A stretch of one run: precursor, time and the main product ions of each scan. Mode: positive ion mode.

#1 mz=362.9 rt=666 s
[45.0 , 0.05 | 79.8 , 0.06 | 91.0 , 0.08 | 109.7 , 0.05 | 127.4 , 0.05 | 135.0 , 0.05 | 157.0 , 0.05 | 159.0 , 0.66 | 159.0 , 0.06 | 164.9 , 0.07 | 184.9 , 0.06 | 193.1 , 0.05 | 211.6 , 0.05 | 227.0 , 1.00 | 228.0 , 0.06 | 247.2 , 0.05 | 249.1 , 0.06 | 361.1 , 0.06 | 361.2 , 0.08 | 361.3 , 0.05 | 363.0 , 0.05 | 363.2 , 0.07]

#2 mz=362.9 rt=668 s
[65.7 , 0.05 | 122.1 , 0.05 | 124.2 , 0.06 | 153.1 , 0.04 | 159.0 , 0.91 | 160.0 , 0.07 | 177.4 , 0.05 | 226.6 , 0.06 | 227.0 , 1.00 | 227.3 , 0.05 | 227.3 , 0.04 | 229.0 , 0.06 | 252.9 , 0.04 | 279.2 , 0.06 | 287.3 , 0.06 | 294.9 , 0.04 | 295.1 , 0.05 | 315.3 , 0.05 | 360.8 , 0.05 | 361.2 , 0.05 | 361.2 , 0.09 | 363.2 , 0.06]

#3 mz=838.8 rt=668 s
[107.1 , 0.09 | 157.1 , 0.09 | 159.0 , 0.17 | 227.0 , 1.00 | 228.0 , 0.07 | 228.9 , 0.08 | 242.9 , 0.08 | 337.2 , 0.08 | 362.9 , 0.19 | 430.9 , 0.26 | 498.9 , 0.19 | 502.2 , 0.08 | 566.9 , 0.10 | 634.9 , 0.16 | 638.8 , 0.07 | 702.9 , 0.27 | 706.6 , 0.20 | 707.6 , 0.10 | 770.8 , 0.14 | 770.9 , 0.07 | 838.6 , 0.08 | 838.8 , 0.09]

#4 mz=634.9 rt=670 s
[85.5 , 0.10 | 103.3 , 0.11 | 155.0 , 0.10 | 159.0 , 0.29 | 164.1 , 0.09 | 199.0 , 0.08 | 227.0 , 1.00 | 230.0 , 0.14 | 271.6 , 0.15 | 362.9 , 0.69 | 430.9 , 0.53 | 431.8 , 0.08 | 498.9 , 0.32 | 499.9 , 0.10 | 536.6 , 0.10 | 566.9 , 0.15 | 569.5 , 0.17 | 598.4 , 0.08 | 620.7 , 0.08 | 623.0 , 0.11 | 632.4 , 0.18 | 634.6 , 0.09]

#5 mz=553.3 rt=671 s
[159.0 , 0.07 | 184.1 , 0.06 | 192.9 , 0.05 | 216.9 , 0.12 | 218.1 , 0.06 | 227.3 , 0.08 | 253.1 , 0.08 | 255.3 , 0.09 | 312.3 , 0.06 | 439.1 , 0.06 | 441.2 , 0.20 | 442.2 , 0.09 | 464.5 , 0.07 | 486.1 , 0.07 | 497.3 , 1.00 | 498.3 , 0.39 | 507.8 , 0.07 | 550.6 , 0.19 | 551.4 , 0.06 | 551.6 , 0.10 | 553.3 , 0.06 | 553.6 , 0.06]

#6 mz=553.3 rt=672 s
[177.1 , 0.04 | 221.2 , 0.03 | 226.9 , 0.10 | 254.3 , 0.03 | 309.3 , 0.03 | 385.2 , 0.05 | 399.2 , 0.04 | 420.7 , 0.03 | 441.2 , 0.12 | 441.3 , 0.04 | 442.2 , 0.04 | 496.2 , 0.03 | 497.3 , 1.00 | 497.4 , 0.03 | 498.3 , 0.45 | 499.3 , 0.07 | 522.6 , 0.04 | 550.5 , 0.04 | 551.4 , 0.05 | 551.6 , 0.04 | 553.4 , 0.05 | 553.6 , 0.04]

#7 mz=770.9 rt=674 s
[91.0 , 0.10 | 125.1 , 0.09 | 159.0 , 0.60 | 162.9 , 0.13 | 227.0 , 1.00 | 362.9 , 0.61 | 363.0 , 0.10 | 388.9 , 0.11 | 430.9 , 0.25 | 431.9 , 0.15 | 497.4 , 0.12 | 498.9 , 0.52 | 499.9 , 0.12 | 566.9 , 0.15 | 630.5 , 0.09 | 634.9 , 0.26 | 669.3 , 0.10 | 702.9 , 0.19 | 706.6 , 0.32 | 707.6 , 0.20 | 728.6 , 0.10 | 770.9 , 0.10]

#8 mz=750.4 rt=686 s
[227.0 , 0.04 | 653.3 , 0.04 | 654.3 , 0.02 | 693.4 , 0.07 | 694.4 , 0.03 | 695.3 , 0.03 | 709.4 , 1.00 | 709.6 , 0.02 | 710.4 , 0.45 | 711.4 , 0.57 | 712.4 , 0.18 | 713.4 , 0.02 | 714.4 , 0.02 | 747.8 , 0.02 | 750.4 , 0.03 | 750.5 , 0.04]

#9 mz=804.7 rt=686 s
[134.0 , 0.06 | 159.0 , 0.15 | 227.0 , 0.51 | 228.0 , 0.12 | 264.3 , 0.07 | 294.9 , 0.06 | 352.8 , 0.07 | 362.9 , 0.23 | 430.9 , 0.12 | 498.9 , 0.20 | 498.9 , 0.08 | 536.4 , 0.06 | 566.9 , 0.14 | 679.5 , 0.06 | 681.5 , 0.06 | 702.8 , 0.08 | 710.6 , 0.08 | 736.6 , 0.06 | 802.7 , 0.10 | 804.7 , 1.00 | 804.8 , 0.09 | 804.9 , 0.06]

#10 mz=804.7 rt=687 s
[135.1 , 0.09 | 159.0 , 0.10 | 221.9 , 0.07 | 226.9 , 0.07 | 227.0 , 0.59 | 228.0 , 0.09 | 242.9 , 0.07 | 348.9 , 0.07 | 362.9 , 0.10 | 430.9 , 0.19 | 498.9 , 0.17 | 542.7 , 0.07 | 566.9 , 0.11 | 568.4 , 0.07 | 569.3 , 0.06 | 634.9 , 0.16 | 684.6 , 0.07 | 703.9 , 0.07 | 731.9 , 0.07 | 732.6 , 0.07 | 804.7 , 1.00 | 804.8 , 0.07]

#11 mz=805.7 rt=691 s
[146.1 , 0.10 | 159.0 , 0.13 | 227.0 , 0.94 | 242.9 , 0.11 | 243.7 , 0.13 | 295.0 , 0.11 | 362.9 , 0.36 | 363.8 , 0.11 | 425.3 , 0.12 | 430.9 , 0.45 | 467.3 , 0.11 | 498.9 , 0.28 | 499.9 , 0.13 | 566.9 , 0.14 | 634.9 , 0.10 | 667.8 , 0.11 | 702.9 , 0.11 | 709.4 , 0.25 | 802.7 , 0.15 | 805.6 , 0.15 | 805.7 , 1.00 | 805.8 , 0.12]

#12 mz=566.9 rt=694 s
[86.3 , 0.04 | 159.0 , 0.20 | 170.1 , 0.04 | 206.1 , 0.03 | 219.1 , 0.03 | 227.0 , 1.00 | 254.3 , 0.04 | 268.3 , 0.03 | 294.9 , 0.16 | 362.9 , 0.59 | 363.9 , 0.10 | 364.9 , 0.06 | 367.0 , 0.03 | 430.9 , 0.40 | 431.0 , 0.06 | 431.9 , 0.07 | 432.9 , 0.03 | 498.9 , 0.04 | 523.8 , 0.03 | 533.3 , 0.04 | 564.6 , 0.07 | 566.6 , 0.06]

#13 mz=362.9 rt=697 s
[58.9 , 0.05 | 91.0 , 0.04 | 157.0 , 0.04 | 159.0 , 0.47 | 195.1 , 0.05 | 201.0 , 0.04 | 227.0 , 1.00 | 228.0 , 0.03 | 249.1 , 0.04 | 263.1 , 0.08 | 291.0 , 0.04 | 297.1 , 0.03 | 319.1 , 0.05 | 320.9 , 0.04 | 360.3 , 0.09 | 361.1 , 0.06 | 361.2 , 0.04 | 361.4 , 0.04 | 362.7 , 0.04 | 363.2 , 0.05 | 363.2 , 0.05 | 363.3 , 0.03]

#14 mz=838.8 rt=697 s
[159.0 , 0.24 | 201.1 , 0.08 | 227.0 , 1.00 | 228.0 , 0.11 | 291.2 , 0.08 | 330.1 , 0.08 | 362.9 , 0.25 | 430.9 , 0.41 | 498.9 , 0.13 | 499.9 , 0.08 | 566.9 , 0.47 | 611.4 , 0.07 | 624.5 , 0.07 | 634.9 , 0.18 | 691.8 , 0.07 | 702.9 , 0.34 | 703.9 , 0.09 | 706.6 , 0.13 | 783.0 , 0.10 | 800.4 , 0.07 | 838.6 , 0.16 | 838.8 , 0.20]

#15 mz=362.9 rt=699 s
[91.0 , 0.03 | 147.1 , 0.04 | 157.0 , 0.03 | 159.0 , 0.67 | 190.1 , 0.04 | 190.2 , 0.03 | 203.5 , 0.03 | 227.0 , 1.00 | 228.0 , 0.04 | 229.3 , 0.03 | 245.0 , 0.03 | 249.0 , 0.04 | 254.3 , 0.04 | 263.2 , 0.03 | 292.3 , 0.04 | 295.2 , 0.04 | 319.2 , 0.03 | 345.3 , 0.03 | 361.2 , 0.04 | 361.3 , 0.04 | 361.3 , 0.03 | 363.3 , 0.05]

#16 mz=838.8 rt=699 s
[159.0 , 0.19 | 227.0 , 1.00 | 228.0 , 0.08 | 268.1 , 0.09 | 292.3 , 0.11 | 295.0 , 0.10 | 363.0 , 0.34 | 431.0 , 0.39 | 499.0 , 0.24 | 567.0 , 0.54 | 586.6 , 0.11 | 623.8 , 0.08 | 627.4 , 0.08 | 635.0 , 0.18 | 703.0 , 0.25 | 703.1 , 0.09 | 706.8 , 0.09 | 760.4 , 0.09 | 771.0 , 0.09 | 800.5 , 0.07 | 817.9 , 0.08 | 836.9 , 0.11]

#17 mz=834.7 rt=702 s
[132.5 , 0.07 | 159.0 , 0.07 | 160.0 , 0.08 | 201.0 , 0.07 | 227.0 , 1.00 | 228.0 , 0.08 | 295.0 , 0.09 | 363.0 , 0.14 | 426.4 , 0.08 | 431.0 , 0.32 | 449.4 , 0.07 | 537.5 , 0.09 | 567.0 , 0.38 | 596.1 , 0.08 | 624.7 , 0.08 | 636.0 , 0.11 | 693.1 , 0.07 | 703.0 , 0.18 | 746.1 , 0.07 | 771.0 , 0.07 | 832.5 , 0.10 | 834.9 , 0.14]

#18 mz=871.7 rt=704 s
[159.0 , 0.12 | 181.1 , 0.14 | 205.2 , 0.11 | 227.0 , 1.00 | 240.3 , 0.11 | 291.3 , 0.16 | 295.0 , 0.13 | 365.3 , 0.12 | 431.0 , 0.47 | 545.5 , 0.15 | 567.0 , 0.48 | 593.4 , 0.13 | 635.0 , 0.12 | 657.6 , 0.12 | 699.6 , 0.11 | 771.8 , 0.28 | 772.8 , 0.18 | 772.8 , 0.14 | 804.9 , 0.31 | 805.9 , 0.14 | 830.5 , 0.19 | 871.9 , 0.67]

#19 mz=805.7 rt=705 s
[146.1 , 0.14 | 159.0 , 0.16 | 227.0 , 0.60 | 242.9 , 0.18 | 243.9 , 0.13 | 362.9 , 0.22 | 425.3 , 0.14 | 430.9 , 0.18 | 498.9 , 0.44 | 499.0 , 0.13 | 572.4 , 0.16 | 634.9 , 0.22 | 634.9 , 0.12 | 709.4 , 0.20 | 712.4 , 0.14 | 748.5 , 0.13 | 767.7 , 0.12 | 770.8 , 0.12 | 802.7 , 0.13 | 803.6 , 0.15 | 805.6 , 0.12 | 805.7 , 1.00]

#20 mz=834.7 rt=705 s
[159.0 , 0.17 | 227.0 , 1.00 | 229.0 , 0.06 | 244.2 , 0.08 | 255.2 , 0.07 | 295.9 , 0.07 | 308.2 , 0.06 | 362.9 , 0.15 | 367.1 , 0.06 | 430.9 , 0.30 | 460.4 , 0.11 | 498.9 , 0.11 | 566.9 , 0.20 | 624.5 , 0.07 | 634.9 , 0.19 | 664.6 , 0.07 | 702.9 , 0.16 | 707.6 , 0.07 | 753.8 , 0.07 | 770.9 , 0.10 | 832.3 , 0.09 | 834.7 , 0.13]

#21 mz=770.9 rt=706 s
[159.0 , 0.27 | 227.0 , 1.00 | 294.9 , 0.08 | 360.9 , 0.11 | 362.9 , 0.29 | 417.0 , 0.07 | 430.9 , 0.92 | 431.9 , 0.09 | 473.1 , 0.14 | 498.9 , 0.73 | 499.9 , 0.12 | 566.9 , 0.59 | 567.9 , 0.12 | 634.9 , 0.31 | 635.9 , 0.16 | 636.9 , 0.07 | 702.9 , 0.15 | 767.5 , 0.09 | 768.6 , 0.11 | 770.6 , 0.11 | 770.6 , 0.09 | 770.8 , 0.10]

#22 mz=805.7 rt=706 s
[146.1 , 0.11 | 159.0 , 0.27 | 227.0 , 0.34 | 264.3 , 0.11 | 277.2 , 0.10 | 281.2 , 0.10 | 294.9 , 0.10 | 362.9 , 0.12 | 369.2 , 0.10 | 430.9 , 0.17 | 431.9 , 0.13 | 456.8 , 0.11 | 494.6 , 0.11 | 498.9 , 0.18 | 566.9 , 0.16 | 579.3 , 0.11 | 634.5 , 0.11 | 634.9 , 0.11 | 653.8 , 0.12 | 766.7 , 0.12 | 805.6 , 0.21 | 805.7 , 1.00]

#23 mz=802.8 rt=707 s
[159.0 , 0.28 | 168.0 , 0.14 | 227.0 , 1.00 | 235.1 , 0.13 | 236.1 , 0.12 | 271.1 , 0.12 | 282.3 , 0.12 | 294.9 , 0.22 | 362.9 , 0.43 | 392.8 , 0.13 | 430.9 , 0.28 | 431.9 , 0.16 | 483.4 , 0.12 | 498.9 , 0.46 | 508.6 , 0.15 | 532.9 , 0.14 | 547.9 , 0.12 | 559.3 , 0.13 | 566.9 , 0.22 | 634.9 , 0.18 | 714.6 , 0.12 | 760.8 , 0.16]

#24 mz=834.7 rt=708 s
[159.0 , 0.20 | 165.1 , 0.09 | 226.9 , 1.00 | 228.0 , 0.16 | 318.3 , 0.09 | 334.3 , 0.09 | 356.1 , 0.09 | 362.9 , 0.10 | 425.3 , 0.12 | 430.9 , 0.29 | 431.9 , 0.11 | 451.4 , 0.09 | 559.4 , 0.09 | 566.9 , 0.26 | 634.9 , 0.18 | 636.9 , 0.09 | 702.9 , 0.39 | 707.6 , 0.11 | 708.6 , 0.10 | 770.9 , 0.11 | 830.7 , 0.09 | 832.3 , 0.14]

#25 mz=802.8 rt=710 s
[61.1 , 0.13 | 107.8 , 0.19 | 159.0 , 0.12 | 167.1 , 0.13 | 227.0 , 1.00 | 294.9 , 0.19 | 298.9 , 0.13 | 330.3 , 0.17 | 362.9 , 0.37 | 363.9 , 0.13 | 430.9 , 0.21 | 447.9 , 0.17 | 498.9 , 0.49 | 499.9 , 0.13 | 500.9 , 0.13 | 566.9 , 0.29 | 567.9 , 0.16 | 598.8 , 0.12 | 634.9 , 0.24 | 665.1 , 0.12 | 730.8 , 0.18 | 799.8 , 0.16]

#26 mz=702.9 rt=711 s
[134.0 , 0.07 | 159.0 , 0.52 | 160.0 , 0.07 | 205.2 , 0.06 | 227.0 , 0.95 | 236.1 , 0.06 | 242.9 , 0.07 | 259.9 , 0.07 | 280.3 , 0.07 | 320.9 , 0.06 | 323.3 , 0.08 | 345.2 , 0.09 | 362.9 , 0.19 | 396.9 , 0.07 | 430.9 , 1.00 | 440.1 , 0.06 | 498.9 , 0.21 | 499.9 , 0.09 | 560.8 , 0.06 | 566.9 , 0.40 | 569.5 , 0.06 | 699.6 , 0.06]

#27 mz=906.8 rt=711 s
[227.0 , 1.00 | 228.0 , 0.15 | 362.9 , 0.25 | 430.9 , 0.48 | 498.9 , 0.12 | 503.3 , 0.11 | 516.2 , 0.12 | 520.2 , 0.14 | 539.2 , 0.14 | 566.9 , 0.15 | 575.3 , 0.18 | 576.3 , 0.12 | 626.3 , 0.15 | 633.2 , 0.12 | 661.3 , 0.16 | 662.3 , 0.18 | 702.9 , 0.30 | 704.9 , 0.12 | 770.8 , 0.12 | 885.5 , 0.14 | 903.6 , 0.55 | 904.6 , 0.31]

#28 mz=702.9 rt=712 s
[91.0 , 0.16 | 141.1 , 0.09 | 156.9 , 0.08 | 159.0 , 0.21 | 207.1 , 0.06 | 227.0 , 1.00 | 228.0 , 0.07 | 229.1 , 0.08 | 361.1 , 0.06 | 362.9 , 0.50 | 430.9 , 0.63 | 495.6 , 0.07 | 498.9 , 0.16 | 502.9 , 0.07 | 521.9 , 0.07 | 542.9 , 0.08 | 566.9 , 0.09 | 567.9 , 0.07 | 568.9 , 0.07 | 570.9 , 0.07 | 699.0 , 0.07 | 699.8 , 0.07]

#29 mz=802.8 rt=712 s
[159.0 , 0.26 | 195.1 , 0.17 | 226.9 , 1.00 | 294.9 , 0.15 | 298.9 , 0.15 | 362.9 , 0.40 | 420.8 , 0.18 | 428.7 , 0.17 | 430.9 , 0.55 | 437.2 , 0.16 | 498.9 , 0.40 | 549.5 , 0.15 | 566.9 , 0.23 | 567.4 , 0.16 | 591.5 , 0.15 | 624.8 , 0.16 | 634.9 , 0.32 | 666.6 , 0.19 | 667.4 , 0.16 | 736.7 , 0.20 | 760.6 , 0.16 | 793.0 , 0.15]

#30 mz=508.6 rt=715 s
[95.1 , 0.04 | 142.1 , 0.03 | 226.9 , 0.03 | 242.3 , 0.03 | 254.3 , 0.03 | 256.3 , 0.03 | 258.3 , 0.03 | 268.3 , 0.03 | 270.3 , 0.05 | 284.3 , 0.04 | 293.0 , 0.03 | 293.1 , 0.03 | 396.4 , 0.03 | 415.4 , 0.03 | 434.9 , 0.03 | 439.1 , 0.03 | 441.3 , 0.03 | 471.1 , 0.03 | 476.5 , 0.04 | 508.6 , 1.00 | 508.7 , 0.03 | 508.8 , 0.03]

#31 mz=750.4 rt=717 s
[176.9 , 0.08 | 189.1 , 0.08 | 227.0 , 0.13 | 230.9 , 0.08 | 294.9 , 0.08 | 320.9 , 0.08 | 362.9 , 0.11 | 487.2 , 0.08 | 503.3 , 0.09 | 508.6 , 0.08 | 652.3 , 0.09 | 693.4 , 0.07 | 695.3 , 0.10 | 709.4 , 1.00 | 710.4 , 0.41 | 710.5 , 0.08 | 711.4 , 0.57 | 712.4 , 0.16 | 746.9 , 0.15 | 747.8 , 0.13 | 748.7 , 0.08 | 750.5 , 0.10]

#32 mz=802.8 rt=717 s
[122.1 , 0.16 | 159.0 , 0.53 | 227.0 , 1.00 | 228.0 , 0.24 | 294.9 , 0.20 | 362.9 , 0.34 | 363.9 , 0.24 | 393.3 , 0.15 | 430.9 , 0.69 | 498.9 , 0.26 | 546.4 , 0.17 | 548.8 , 0.18 | 566.9 , 0.27 | 567.9 , 0.14 | 634.9 , 0.28 | 641.3 , 0.14 | 642.9 , 0.17 | 666.8 , 0.21 | 686.9 , 0.16 | 783.7 , 0.15 | 802.6 , 0.15 | 802.7 , 0.15]

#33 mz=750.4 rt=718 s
[159.0 , 0.07 | 200.9 , 0.07 | 227.0 , 0.22 | 294.9 , 0.08 | 347.2 , 0.07 | 362.9 , 0.07 | 388.8 , 0.06 | 448.9 , 0.06 | 578.9 , 0.06 | 617.5 , 0.09 | 668.9 , 0.07 | 679.9 , 0.07 | 709.4 , 1.00 | 710.4 , 0.54 | 710.5 , 0.07 | 711.4 , 0.38 | 712.0 , 0.06 | 712.4 , 0.21 | 713.4 , 0.09 | 746.8 , 0.08 | 747.8 , 0.09 | 750.4 , 0.08]

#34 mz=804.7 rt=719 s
[65.7 , 0.04 | 159.0 , 0.10 | 227.0 , 0.23 | 235.1 , 0.04 | 269.0 , 0.04 | 276.9 , 0.04 | 294.9 , 0.06 | 343.9 , 0.04 | 362.9 , 0.14 | 397.2 , 0.04 | 430.9 , 0.21 | 431.9 , 0.04 | 498.9 , 0.10 | 566.9 , 0.05 | 567.9 , 0.05 | 634.9 , 0.06 | 649.8 , 0.04 | 702.9 , 0.07 | 760.8 , 0.05 | 770.9 , 0.04 | 771.8 , 0.04 | 804.7 , 1.00]

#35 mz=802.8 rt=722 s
[149.0 , 0.15 | 156.9 , 0.18 | 159.0 , 0.38 | 227.0 , 1.00 | 231.6 , 0.15 | 275.3 , 0.17 | 294.9 , 0.14 | 295.2 , 0.17 | 353.2 , 0.18 | 362.9 , 0.16 | 388.8 , 0.13 | 391.3 , 0.14 | 392.8 , 0.13 | 430.9 , 0.44 | 446.4 , 0.13 | 498.9 , 0.30 | 530.8 , 0.22 | 574.5 , 0.13 | 613.5 , 0.16 | 634.9 , 0.28 | 730.6 , 0.15 | 770.9 , 0.15]

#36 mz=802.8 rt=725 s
[105.1 , 0.18 | 159.0 , 0.14 | 226.9 , 1.00 | 294.9 , 0.14 | 301.2 , 0.13 | 355.9 , 0.13 | 362.9 , 0.34 | 363.9 , 0.13 | 430.9 , 0.19 | 431.9 , 0.13 | 498.9 , 0.26 | 566.9 , 0.21 | 589.3 , 0.13 | 599.9 , 0.15 | 634.9 , 0.42 | 666.8 , 0.17 | 702.9 , 0.17 | 710.6 , 0.14 | 728.8 , 0.15 | 758.4 , 0.13 | 800.7 , 0.13 | 802.8 , 0.15]

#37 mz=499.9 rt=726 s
[159.0 , 0.15 | 162.9 , 0.04 | 176.0 , 0.04 | 184.9 , 0.05 | 216.9 , 0.03 | 227.0 , 1.00 | 229.0 , 0.05 | 254.3 , 0.04 | 258.2 , 0.04 | 285.0 , 0.04 | 294.9 , 0.08 | 346.2 , 0.04 | 362.9 , 0.24 | 363.9 , 0.03 | 364.9 , 0.08 | 366.9 , 0.04 | 430.9 , 0.06 | 495.7 , 0.04 | 496.6 , 0.03 | 497.3 , 0.04 | 497.6 , 0.07 | 500.2 , 0.03]

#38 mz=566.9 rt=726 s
[116.0 , 0.04 | 159.0 , 0.19 | 176.0 , 0.05 | 227.0 , 1.00 | 229.0 , 0.04 | 293.2 , 0.04 | 294.9 , 0.37 | 298.3 , 0.04 | 362.9 , 0.95 | 363.9 , 0.22 | 364.9 , 0.04 | 430.9 , 0.56 | 431.9 , 0.08 | 466.5 , 0.05 | 502.9 , 0.04 | 533.8 , 0.04 | 563.9 , 0.04 | 564.4 , 0.04 | 564.6 , 0.11 | 564.7 , 0.05 | 566.6 , 0.06 | 566.9 , 0.04]

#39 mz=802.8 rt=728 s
[159.0 , 0.52 | 175.1 , 0.12 | 227.0 , 1.00 | 228.9 , 0.20 | 294.9 , 0.14 | 352.8 , 0.14 | 362.9 , 0.40 | 422.9 , 0.12 | 430.9 , 0.51 | 431.9 , 0.12 | 498.9 , 0.24 | 499.2 , 0.12 | 510.8 , 0.14 | 512.8 , 0.12 | 522.6 , 0.13 | 530.8 , 0.16 | 566.9 , 0.25 | 583.9 , 0.12 | 635.9 , 0.12 | 666.8 , 0.12 | 770.9 , 0.16 | 799.5 , 0.12]

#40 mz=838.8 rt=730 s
[159.0 , 0.20 | 161.0 , 0.05 | 227.0 , 1.00 | 228.0 , 0.05 | 291.2 , 0.12 | 294.0 , 0.05 | 294.9 , 0.07 | 362.9 , 0.10 | 363.9 , 0.08 | 385.1 , 0.06 | 430.9 , 0.23 | 498.9 , 0.10 | 501.9 , 0.05 | 566.9 , 0.21 | 586.5 , 0.05 | 634.9 , 0.17 | 660.9 , 0.05 | 702.9 , 0.20 | 706.7 , 0.05 | 761.8 , 0.05 | 770.8 , 0.06 | 836.7 , 0.06]

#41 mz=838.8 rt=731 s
[159.0 , 0.24 | 195.1 , 0.08 | 227.0 , 1.00 | 228.0 , 0.20 | 229.0 , 0.12 | 239.2 , 0.09 | 291.2 , 0.19 | 293.0 , 0.08 | 294.9 , 0.11 | 362.9 , 0.24 | 430.9 , 0.39 | 557.3 , 0.07 | 566.9 , 0.35 | 567.9 , 0.13 | 585.5 , 0.08 | 634.9 , 0.18 | 685.3 , 0.09 | 702.9 , 0.27 | 703.9 , 0.09 | 706.6 , 0.07 | 770.9 , 0.17 | 838.8 , 0.08]

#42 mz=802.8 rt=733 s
[157.0 , 0.14 | 159.0 , 0.12 | 227.0 , 1.00 | 227.0 , 0.15 | 295.9 , 0.13 | 327.9 , 0.15 | 329.2 , 0.12 | 343.2 , 0.15 | 352.8 , 0.13 | 362.9 , 0.49 | 415.8 , 0.12 | 430.9 , 0.42 | 482.4 , 0.12 | 498.9 , 0.38 | 499.3 , 0.13 | 566.9 , 0.16 | 634.9 , 0.19 | 634.9 , 0.19 | 635.9 , 0.16 | 666.8 , 0.14 | 731.0 , 0.15 | 802.7 , 0.15]

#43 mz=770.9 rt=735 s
[91.7 , 0.05 | 157.0 , 0.05 | 159.0 , 0.29 | 160.0 , 0.06 | 200.0 , 0.05 | 217.9 , 0.05 | 227.0 , 1.00 | 229.0 , 0.16 | 284.0 , 0.05 | 362.9 , 0.41 | 364.9 , 0.05 | 430.9 , 0.24 | 431.9 , 0.05 | 473.1 , 0.05 | 498.9 , 0.20 | 499.9 , 0.05 | 499.9 , 0.05 | 566.9 , 0.22 | 634.9 , 0.14 | 702.9 , 0.07 | 762.3 , 0.05 | 767.1 , 0.05]

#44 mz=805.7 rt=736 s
[129.0 , 0.18 | 159.0 , 0.27 | 160.0 , 0.16 | 227.0 , 1.00 | 272.2 , 0.14 | 297.0 , 0.15 | 298.9 , 0.22 | 301.6 , 0.13 | 331.1 , 0.19 | 352.8 , 0.14 | 362.9 , 0.55 | 363.9 , 0.14 | 430.9 , 0.47 | 431.9 , 0.14 | 498.9 , 0.20 | 539.6 , 0.13 | 556.8 , 0.15 | 566.9 , 0.35 | 601.0 , 0.17 | 606.9 , 0.13 | 770.8 , 0.24 | 805.7 , 0.78]

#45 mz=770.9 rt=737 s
[159.0 , 0.23 | 227.0 , 1.00 | 319.2 , 0.04 | 362.9 , 0.31 | 430.9 , 0.44 | 431.9 , 0.09 | 435.4 , 0.04 | 495.9 , 0.05 | 498.9 , 0.50 | 499.9 , 0.05 | 566.9 , 0.33 | 567.9 , 0.05 | 634.9 , 0.15 | 635.9 , 0.05 | 636.9 , 0.06 | 702.9 , 0.16 | 703.0 , 0.06 | 703.9 , 0.05 | 767.8 , 0.07 | 770.6 , 0.05 | 770.7 , 0.07 | 770.9 , 0.04]

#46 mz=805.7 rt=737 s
[91.0 , 0.19 | 99.1 , 0.22 | 135.1 , 0.15 | 159.0 , 0.43 | 227.0 , 1.00 | 239.2 , 0.16 | 312.0 , 0.18 | 333.8 , 0.15 | 362.9 , 0.56 | 363.9 , 0.16 | 378.9 , 0.15 | 379.9 , 0.15 | 394.9 , 0.15 | 430.9 , 0.38 | 432.9 , 0.14 | 498.9 , 0.21 | 610.9 , 0.14 | 634.9 , 0.26 | 692.8 , 0.16 | 695.1 , 0.18 | 702.9 , 0.25 | 805.7 , 0.90]

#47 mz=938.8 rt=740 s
[159.0 , 0.28 | 227.0 , 1.00 | 228.0 , 0.14 | 245.1 , 0.11 | 294.9 , 0.14 | 362.9 , 0.19 | 430.9 , 0.35 | 498.9 , 0.27 | 560.4 , 0.11 | 566.9 , 0.18 | 598.9 , 0.10 | 612.5 , 0.12 | 634.9 , 0.17 | 657.5 , 0.12 | 698.5 , 0.16 | 700.6 , 0.12 | 702.9 , 0.32 | 740.6 , 0.12 | 770.9 , 0.19 | 872.8 , 0.11 | 934.8 , 0.12 | 938.6 , 0.12]

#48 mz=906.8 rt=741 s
[227.0 , 1.00 | 229.0 , 0.11 | 294.9 , 0.08 | 362.9 , 0.24 | 430.9 , 0.23 | 432.9 , 0.09 | 498.9 , 0.40 | 547.3 , 0.20 | 555.2 , 0.18 | 566.9 , 0.15 | 575.3 , 0.19 | 576.3 , 0.13 | 589.2 , 0.09 | 633.2 , 0.13 | 634.9 , 0.39 | 635.9 , 0.13 | 702.9 , 0.35 | 770.9 , 0.41 | 838.8 , 0.10 | 903.6 , 0.44 | 904.6 , 0.33 | 906.8 , 0.10]

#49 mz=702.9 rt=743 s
[159.0 , 0.38 | 177.0 , 0.05 | 227.0 , 1.00 | 229.0 , 0.06 | 294.9 , 0.05 | 295.9 , 0.05 | 353.1 , 0.05 | 362.9 , 0.30 | 427.2 , 0.05 | 430.9 , 0.76 | 431.1 , 0.06 | 431.9 , 0.05 | 494.6 , 0.06 | 498.9 , 0.42 | 499.9 , 0.06 | 540.9 , 0.06 | 566.9 , 0.15 | 582.3 , 0.06 | 634.9 , 0.08 | 658.4 , 0.06 | 699.5 , 0.05 | 700.5 , 0.06]

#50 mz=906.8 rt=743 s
[159.0 , 0.20 | 227.0 , 1.00 | 228.0 , 0.15 | 362.9 , 0.41 | 364.9 , 0.11 | 430.9 , 0.27 | 498.9 , 0.23 | 549.3 , 0.08 | 555.2 , 0.13 | 566.9 , 0.10 | 575.3 , 0.15 | 576.3 , 0.10 | 631.2 , 0.10 | 634.2 , 0.09 | 634.9 , 0.21 | 661.3 , 0.16 | 662.3 , 0.09 | 702.9 , 0.28 | 770.9 , 0.14 | 774.9 , 0.09 | 903.6 , 0.22 | 904.6 , 0.13]

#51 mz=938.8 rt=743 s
[159.0 , 0.31 | 159.0 , 0.11 | 227.0 , 1.00 | 272.1 , 0.14 | 341.2 , 0.12 | 362.9 , 0.28 | 389.2 , 0.16 | 430.9 , 0.50 | 498.9 , 0.32 | 566.9 , 0.14 | 571.5 , 0.10 | 634.9 , 0.16 | 636.9 , 0.11 | 671.4 , 0.10 | 693.5 , 0.10 | 702.9 , 0.15 | 703.9 , 0.13 | 771.4 , 0.13 | 833.8 , 0.11 | 839.9 , 0.11 | 840.7 , 0.10 | 935.8 , 0.11]

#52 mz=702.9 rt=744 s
[91.0 , 0.12 | 159.0 , 0.51 | 159.0 , 0.06 | 227.0 , 0.97 | 228.0 , 0.13 | 294.9 , 0.12 | 362.9 , 0.44 | 363.9 , 0.09 | 430.9 , 1.00 | 431.9 , 0.09 | 432.9 , 0.09 | 466.6 , 0.06 | 477.4 , 0.06 | 498.9 , 0.21 | 499.9 , 0.07 | 566.9 , 0.14 | 567.9 , 0.12 | 634.9 , 0.07 | 665.0 , 0.06 | 687.7 , 0.07 | 699.5 , 0.06 | 702.9 , 0.13]

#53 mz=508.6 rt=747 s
[162.9 , 0.03 | 227.0 , 0.03 | 228.2 , 0.04 | 252.9 , 0.04 | 253.9 , 0.03 | 256.3 , 0.08 | 256.3 , 0.04 | 257.3 , 0.03 | 271.3 , 0.03 | 284.3 , 0.08 | 285.3 , 0.07 | 299.3 , 0.03 | 379.9 , 0.04 | 430.9 , 0.08 | 455.4 , 0.06 | 466.5 , 0.03 | 471.1 , 0.04 | 506.6 , 0.03 | 506.6 , 0.04 | 508.3 , 0.04 | 508.5 , 1.00 | 508.6 , 0.90]

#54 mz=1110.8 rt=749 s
[91.0 , 0.11 | 159.0 , 0.13 | 215.1 , 0.09 | 226.9 , 1.00 | 294.9 , 0.17 | 335.5 , 0.10 | 362.9 , 0.35 | 430.9 , 0.78 | 539.3 , 0.11 | 566.9 , 0.14 | 568.9 , 0.10 | 770.9 , 0.12 | 772.9 , 0.10 | 838.8 , 0.17 | 906.8 , 0.21 | 969.8 , 0.11 | 974.8 , 0.21 | 1008.8 , 0.11 | 1040.8 , 0.14 | 1042.8 , 0.14 | 1110.8 , 0.15 | 1110.8 , 0.19]

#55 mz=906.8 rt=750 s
[159.0 , 0.15 | 227.0 , 1.00 | 228.0 , 0.18 | 245.0 , 0.09 | 294.9 , 0.11 | 301.2 , 0.08 | 362.9 , 0.40 | 430.9 , 0.25 | 498.9 , 0.19 | 502.9 , 0.09 | 519.2 , 0.10 | 537.2 , 0.08 | 539.3 , 0.09 | 547.3 , 0.11 | 566.9 , 0.12 | 634.9 , 0.42 | 635.9 , 0.12 | 661.3 , 0.11 | 702.9 , 0.21 | 703.9 , 0.10 | 770.8 , 0.20 | 903.6 , 0.10]

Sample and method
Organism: Cyanobacteria
MS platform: maXis
Preparation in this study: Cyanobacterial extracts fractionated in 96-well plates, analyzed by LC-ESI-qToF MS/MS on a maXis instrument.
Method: LC-ESI-qToF MS/MS, maXis
Study: Cyanobacteria
Repository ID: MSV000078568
